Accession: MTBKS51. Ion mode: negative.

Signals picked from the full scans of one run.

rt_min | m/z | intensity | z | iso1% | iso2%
17.36 | 713.172 | 2.3e1 | - | - | -
17.37 | 1065.780 | 5.6e1 | - | - | -
17.37 | 781.606 | 4.1e1 | - | - | -
17.37 | 714.489 | 2.9e1 | - | - | -
17.37 | 236.812 | 2.1e1 | - | - | -
17.37 | 926.219 | 1.5e1 | - | - | -
17.38 | 929.680 | 4.8e1 | - | - | -
17.38 | 797.567 | 4.5e1 | - | - | -
17.38 | 998.781 | 1.4e1 | - | - | -
17.38 | 120.895 | 1.4e1 | - | - | -
17.39 | 132.868 | 4.7e1 | - | - | -
17.39 | 1078.785 | 4.6e1 | - | - | -
17.39 | 798.589 | 2.9e1 | - | - | -
17.39 | 1046.765 | 2.2e1 | - | - | -
17.39 | 1104.833 | 2.2e1 | - | - | -
17.39 | 768.626 | 1.5e1 | - | - | -
17.39 | 929.694 | 4.4e1 | - | - | -
17.39 | 1019.755 | 2.2e1 | - | - | -
17.39 | 219.839 | 2.2e1 | - | - | -
17.39 | 1033.759 | 2.1e1 | - | - | -
17.39 | 1181.857 | 1.8e1 | - | - | -
17.40 | 113.925 | 5.4e1 | - | - | -
17.40 | 1108.815 | 3.0e1 | - | - | -
17.40 | 656.481 | 2.5e1 | - | - | -
17.40 | 1156.806 | 2.2e1 | - | - | -
17.40 | 153.867 | 1.6e1 | - | - | -
17.41 | 642.496 | 4.6e1 | - | - | -
17.41 | 741.520 | 4.4e1 | - | - | -
17.41 | 495.316 | 4.3e1 | - | - | -
17.41 | 468.318 | 4.2e1 | - | - | -
17.41 | 437.331 | 3.9e1 | - | - | -
17.41 | 805.611 | 3.4e1 | - | - | -
17.41 | 742.512 | 3.3e1 | - | - | -
17.41 | 1150.840 | 3.3e1 | 1 | 76 | -
17.41 | 132.897 | 2.8e1 | - | - | -
17.41 | 992.735 | 2.4e1 | - | - | -
17.41 | 1254.851 | 1.8e1 | - | - | -
17.41 | 776.616 | 1.4e1 | - | - | -
17.42 | 1120.822 | 4.1e1 | - | - | -
17.42 | 700.510 | 3.6e1 | - | - | -
